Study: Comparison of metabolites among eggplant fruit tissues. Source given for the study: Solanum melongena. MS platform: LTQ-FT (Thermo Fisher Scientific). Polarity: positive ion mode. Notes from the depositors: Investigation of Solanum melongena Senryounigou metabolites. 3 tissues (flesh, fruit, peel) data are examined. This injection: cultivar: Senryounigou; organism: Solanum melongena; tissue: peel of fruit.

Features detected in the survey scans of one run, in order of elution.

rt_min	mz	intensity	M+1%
50.17	378.016	1.7e3	-
50.17	824.551	1.4e3	-
50.17	721.503	6.3e2	-
50.17	379.030	5.3e2	-
50.22	763.532	9.2e2	-
50.22	1123.432	7.2e2	-
50.22	1103.755	6.5e2	-
50.22	625.290	6.4e2	-
50.27	1132.612	9.1e2	-
50.31	1119.630	6.5e2	-
50.36	570.826	1.0e3	-
50.36	1101.639	9.8e2	-
50.36	571.472	7.0e2	-
50.41	810.961	6.0e2	-
50.46	1119.874	6.5e2	-
50.51	117.589	8.1e2	-
50.55	235.164	4.0e2	-
50.60	570.308	6.9e2	-
50.60	1102.535	6.3e2	-
50.60	236.180	5.6e2	-
50.60	702.472	4.4e2	-
50.65	510.360	7.0e2	-
50.65	117.589	6.8e2	-
50.65	376.010	4.9e2	-
50.65	810.829	4.0e2	-
50.74	721.518	9.4e2	-
50.74	376.054	8.3e2	-
50.74	380.017	6.5e2	-
50.79	1133.791	1.2e3	-
50.79	1118.598	7.6e2	-
50.79	117.590	7.3e2	-
50.79	1121.759	5.1e2	-
50.79	610.237	4.4e2	-
50.84	1135.749	1.0e3	-
50.84	721.504	7.2e2	-
50.84	745.524	7.1e2	-
50.84	379.044	6.5e2	-
50.84	745.463	4.0e2	-
50.89	1133.656	9.4e2	-
50.89	378.049	6.7e2	-
50.94	510.355	1.3e3	-
50.94	679.433	8.4e2	-
50.94	700.536	8.3e2	-
50.94	377.034	7.9e2	-
50.98	570.827	9.3e2	-
51.03	745.502	4.1e3	51
51.03	377.043	1.5e3	-
51.08	378.015	1.9e3	-
51.13	376.019	1.8e3	-
51.13	309.998	8.8e2	-
51.13	1120.783	5.8e2	-
51.17	1118.776	2.7e3	-
51.17	795.581	1.6e3	-
51.17	1141.617	1.2e3	-
51.17	304.641	1.1e3	-
51.17	611.286	9.5e2	-
51.17	189.015	9.3e2	-
51.17	1119.556	6.5e2	-
51.17	744.491	6.2e2	-
51.22	1139.697	3.4e3	-
51.22	1139.742	2.5e3	-
51.22	1139.567	2.3e3	65
51.22	762.528	2.2e3	52
51.22	469.354	2.0e3	38
51.22	822.536	1.7e3	-
51.22	728.523	1.5e3	-
51.22	1121.731	1.3e3	-
51.22	756.551	1.2e3	-
51.22	117.589	8.5e2	-
51.22	188.017	8.5e2	-
51.22	376.053	7.6e2	-
51.22	1134.711	7.3e2	-
51.22	1123.860	6.9e2	-
51.22	782.568	6.1e2	-
51.27	703.510	2.4e3	-
51.27	378.029	2.2e3	36
51.27	1124.764	1.7e3	-
51.27	752.523	1.4e3	-
51.27	382.029	1.1e3	-
51.27	559.343	1.1e3	-
51.27	569.806	9.5e2	-
51.27	609.242	9.0e2	-
51.27	1125.628	8.7e2	-
51.27	609.229	8.6e2	-
51.27	1132.562	8.0e2	-
51.27	569.817	7.6e2	-
51.27	702.528	6.6e2	-
51.27	1125.560	6.6e2	-
51.27	1123.468	6.2e2	-
51.27	794.537	6.0e2	-
51.31	778.538	4.2e3	35
51.31	738.507	3.8e3	56
51.31	794.578	3.8e3	-
51.31	1139.614	3.8e3	-
51.31	1102.753	2.0e3	-
51.31	726.507	2.0e3	-
51.31	1033.765	1.9e3	70
51.31	1101.641	1.6e3	-
51.31	716.523	1.5e3	-
51.31	573.488	1.3e3	-
51.31	696.460	1.3e3	-
51.31	1494.816	1.1e3	-
51.31	721.503	1.1e3	-
51.31	609.268	1.1e3	-
51.31	1139.783	1.1e3	50
51.31	1139.524	1.0e3	-
51.31	1140.479	9.0e2	-
51.31	1132.574	7.8e2	-
51.31	702.471	6.9e2	-
51.31	391.276	4.9e2	-
51.36	1119.696	3.2e3	-
51.36	1124.709	2.8e3	-
51.36	1142.659	2.6e3	-
51.36	376.032	2.3e3	-
51.36	704.522	1.7e3	-
51.36	699.596	1.3e3	-
51.36	569.828	1.1e3	-
51.36	778.498	7.4e2	-
51.36	236.179	6.7e2	-
51.36	609.319	6.4e2	-
51.36	810.961	5.5e2	86
51.41	721.446	1.4e3	-
51.41	380.022	1.3e3	-
51.41	308.001	1.2e3	-
51.41	616.503	9.4e2	-
51.41	810.328	6.9e2	-
51.41	1101.503	6.3e2	140
51.41	610.297	4.8e2	-
51.45	721.466	9.1e2	-
51.45	1139.475	8.0e2	-
51.50	722.484	2.5e3	-
51.50	391.285	2.0e3	-
51.50	685.498	5.7e2	-
51.55	540.612	2.5e3	-
51.55	615.499	1.9e3	-
51.55	811.919	1.2e3	-
51.55	378.050	7.1e2	-
51.60	777.552	1.1e3	-
51.64	1140.527	5.2e2	-
51.64	610.308	4.1e2	-
51.69	810.395	7.3e2	-
51.74	236.184	2.4e3	-
51.74	541.282	1.9e3	-
51.74	1132.707	1.1e3	-
51.74	1124.790	5.3e2	-
51.79	1119.781	1.5e3	-
51.79	380.027	8.6e2	-
51.79	1132.659	7.1e2	-
51.79	1101.870	4.7e2	-
51.79	625.291	3.9e2	-
51.83	1104.708	1.1e3	-
51.83	1118.644	1.1e3	76
51.83	1118.552	9.2e2	-
51.83	1125.557	6.9e2	-
51.83	1119.601	6.6e2	-
51.83	559.844	6.4e2	-
51.83	377.033	5.7e2	-
51.83	1139.523	5.3e2	-
51.88	1133.832	1.1e3	-
51.88	117.589	6.1e2	-
51.88	745.523	5.3e2	-
51.93	1102.617	1.3e3	-
51.93	1118.854	8.1e2	-
51.93	1103.755	7.9e2	-
51.97	716.568	2.4e3	57
51.97	540.613	2.2e3	-
51.97	551.352	1.5e3	-
51.97	599.409	1.5e3	-
51.97	559.353	9.6e2	-
51.97	956.631	8.9e2	-
51.97	540.591	4.6e2	-
52.02	1120.697	1.2e3	-
52.02	380.022	1.1e3	-
52.02	551.341	4.8e2	-
52.02	721.408	3.1e2	-
52.07	583.415	1.3e3	-
52.07	696.460	6.8e2	-
52.07	810.895	6.6e2	-
52.12	1082.613	6.7e2	-
52.16	376.019	1.8e3	-
52.16	1141.571	6.2e2	-
52.16	810.962	4.9e2	-
52.21	235.177	2.1e3	-
52.21	1101.787	2.1e3	-
52.21	1101.608	1.9e3	-
52.21	435.775	9.6e2	-
52.21	379.029	7.9e2	-
52.21	779.542	7.9e2	-
52.21	1102.832	6.7e2	-
52.21	235.191	6.4e2	-
52.21	1141.748	5.4e2	-
52.26	379.039	3.1e3	-
52.30	435.788	7.4e2	-
52.35	378.030	1.4e3	-
52.35	436.288	7.0e2	-
52.40	378.016	2.0e3	-
52.40	607.266	8.4e2	-
52.40	1139.783	6.5e2	-
52.40	1125.561	5.7e2	-
52.45	1125.777	6.0e2	-
52.45	810.326	5.9e2	63
52.45	377.031	4.5e2	-
52.50	810.440	1.0e3	79
52.54	1102.580	9.3e2	-
52.54	377.046	6.2e2	-
52.54	189.016	5.3e2	-
52.54	377.035	5.2e2	-
52.54	561.841	5.0e2	-
52.59	378.039	2.3e3	29
52.59	391.287	1.2e3	-
52.59	1494.793	1.1e3	-
52.59	1102.621	8.5e2	-
52.59	961.666	8.2e2	-
52.59	376.059	5.1e2	-
52.64	1146.757	1.2e3	-
52.64	872.652	6.3e2	-
52.64	873.633	6.2e2	-
52.64	561.829	5.5e2	79
52.64	189.012	4.2e2	-
52.69	1124.786	9.3e2	-
52.69	436.277	7.2e2	-
52.69	378.051	7.2e2	-
52.69	872.474	7.0e2	-
52.69	376.053	5.9e2	-
52.73	376.019	1.9e3	-
52.73	873.609	9.3e2	-
52.73	570.827	9.1e2	-
52.73	1125.743	8.7e2	-
52.73	872.502	7.1e2	-
52.73	1118.901	4.0e2	-
52.78	960.662	1.6e3	-
52.78	619.530	1.1e3	-
52.78	874.584	1.0e3	-
52.78	824.552	9.6e2	-
52.78	1120.822	4.4e2	-
52.78	561.780	3.8e2	-
52.83	382.029	8.7e2	-
52.83	699.596	8.0e2	-
52.83	1121.739	7.4e2	-
52.88	376.019	1.5e3	-
52.88	873.557	6.8e2	-
52.93	871.600	3.0e3	66
52.93	435.775	1.0e3	-
52.93	1102.537	8.6e2	-
52.93	561.839	8.1e2	-
52.93	1109.663	6.8e2	-
52.93	189.015	6.4e2	-
52.93	873.528	5.4e2	-
52.93	379.031	5.2e2	-
52.93	1124.437	4.8e2	-
52.93	569.817	3.8e2	-
52.98	871.626	2.3e3	-
52.98	1123.819	1.3e3	-
52.98	871.473	1.2e3	-
52.98	1119.631	9.9e2	-
52.98	436.289	8.9e2	-
52.98	1140.788	7.3e2	-
52.98	1125.590	7.0e2	-
53.02	871.553	3.1e3	-
53.02	378.016	1.6e3	-
53.02	1118.646	8.5e2	-
53.02	687.496	7.0e2	-
53.02	236.176	3.5e2	-
53.07	872.527	1.4e3	-
53.07	721.466	4.3e2	-
53.07	702.472	2.9e2	-
53.12	435.802	6.2e2	-
53.12	1125.769	6.0e2	-
53.12	871.452	5.7e2	-
53.17	872.554	2.0e3	-
53.17	236.180	4.5e2	-
53.21	1141.707	7.2e2	-
53.21	1133.792	5.5e2	-
53.26	609.242	6.2e2	-
53.26	810.944	5.8e2	-
53.31	236.184	2.1e3	-
53.31	822.537	1.1e3	-
53.31	551.352	7.1e2	-
53.31	379.032	6.2e2	-
53.36	871.498	1.2e3	-
53.36	1132.706	8.7e2	-
53.36	885.530	7.9e2	-
53.36	435.781	7.5e2	-
53.36	873.633	7.5e2	-
53.41	1033.765	4.6e2	-
53.41	1123.901	4.2e2	-
53.46	1125.626	8.0e2	-
53.46	376.053	7.3e2	-
53.46	376.010	5.1e2	-
53.51	1123.594	1.9e3	-
53.51	1081.612	1.0e3	80
53.51	871.650	8.2e2	-
53.51	808.558	6.7e2	-
53.51	562.300	5.1e2	-
53.51	436.283	4.7e2	-
53.55	256.263	1.3e3	-
53.55	1119.865	7.3e2	-
53.55	773.521	7.1e2	-
53.55	570.326	4.7e2	-
53.60	377.041	1.3e3	-
53.60	435.792	5.0e2	-
53.60	1123.938	4.4e2	-
53.60	561.789	3.9e2	-
53.71	378.039	1.8e3	-
53.71	1121.642	1.1e3	-
53.71	727.510	9.4e2	-
53.71	1123.357	4.2e2	-
53.76	540.947	1.3e3	-
53.76	1139.785	6.9e2	-
53.76	377.032	5.5e2	-
53.81	897.661	5.6e2	-
53.86	897.628	4.1e3	-
53.86	1126.716	5.8e2	-
53.86	235.169	3.9e2	-
53.90	1102.716	4.0e3	-
53.90	1132.646	8.1e2	-
53.90	1139.524	8.0e2	-
53.90	609.266	7.5e2	-
53.90	1125.789	6.9e2	-
53.90	610.297	6.0e2	-
53.95	1123.508	2.5e3	-
53.95	694.496	1.5e3	-
53.95	1040.483	1.2e3	-
53.95	680.480	8.0e2	-
53.95	873.611	6.4e2	-
53.95	897.682	5.9e2	-
53.95	1119.604	5.8e2	-
53.99	764.538	1.2e3	-
53.99	378.030	1.1e3	-
53.99	309.998	6.4e2	-
53.99	376.055	4.7e2	-
54.04	282.282	2.9e3	-
54.04	1103.678	1.0e3	-
54.04	435.775	7.7e2	-
54.04	569.829	6.4e2	-
54.08	1123.588	2.4e3	89
54.08	1124.741	2.3e3	-
54.08	282.274	1.9e3	-
54.08	561.820	1.5e3	-
54.08	282.275	1.4e3	-
54.08	282.268	1.1e3	-
54.08	885.586	9.8e2	-
54.08	282.288	9.3e2	-
54.08	752.523	8.7e2	-
54.08	282.271	8.3e2	-
54.08	702.474	7.9e2	-
54.08	378.051	6.1e2	-
54.08	811.444	5.6e2	-
54.13	898.631	2.7e3	-
54.13	1147.759	6.3e2	-
54.13	376.009	5.1e2	-
54.17	1038.484	1.3e3	62
54.17	695.499	9.5e2	-
54.17	1123.471	8.8e2	-
54.17	304.640	7.7e2	-
54.17	569.806	6.4e2	-
54.17	1102.842	5.3e2	-
54.22	1133.710	1.3e3	-
54.22	591.260	1.1e3	-
54.22	1141.748	4.6e2	-
54.26	1125.711	1.7e3	-
54.31	806.542	1.6e3	-
54.31	820.557	1.4e3	-
54.31	1102.640	7.9e2	-
54.31	886.595	4.7e2	-
54.36	1125.765	6.9e2	-
54.41	899.636	6.9e2	-
54.46	593.276	1.3e3	-
54.50	1119.829	7.4e2	-
54.55	1124.437	5.2e2	-
54.60	378.016	1.5e3	-
54.60	872.554	1.5e3	-
54.60	1428.101	1.2e3	-
54.60	1134.797	1.1e3	-
54.60	1119.652	9.2e2	-
54.60	1126.712	8.2e2	-
54.60	379.043	7.4e2	-
54.60	1133.885	7.4e2	-
54.60	559.343	6.8e2	-
54.60	897.575	4.8e2	-
54.60	1123.386	4.4e2	-
54.60	1120.792	4.1e2	-
54.64	379.038	2.7e3	-
54.64	1132.654	1.5e3	86
54.64	714.483	1.4e3	-
54.64	714.502	1.3e3	65
54.64	436.276	6.7e2	-
54.64	188.017	6.7e2	-
54.64	377.033	6.7e2	-
54.64	436.289	6.4e2	-
54.64	189.015	6.0e2	-
54.69	714.518	2.2e3	48
54.69	1146.755	1.6e3	-
54.69	377.041	1.5e3	-
54.69	1490.084	1.5e3	-
54.69	1132.613	1.2e3	-
54.69	871.473	1.1e3	-
54.69	1119.630	1.0e3	-
54.69	1083.687	7.6e2	-
54.69	871.651	7.4e2	-
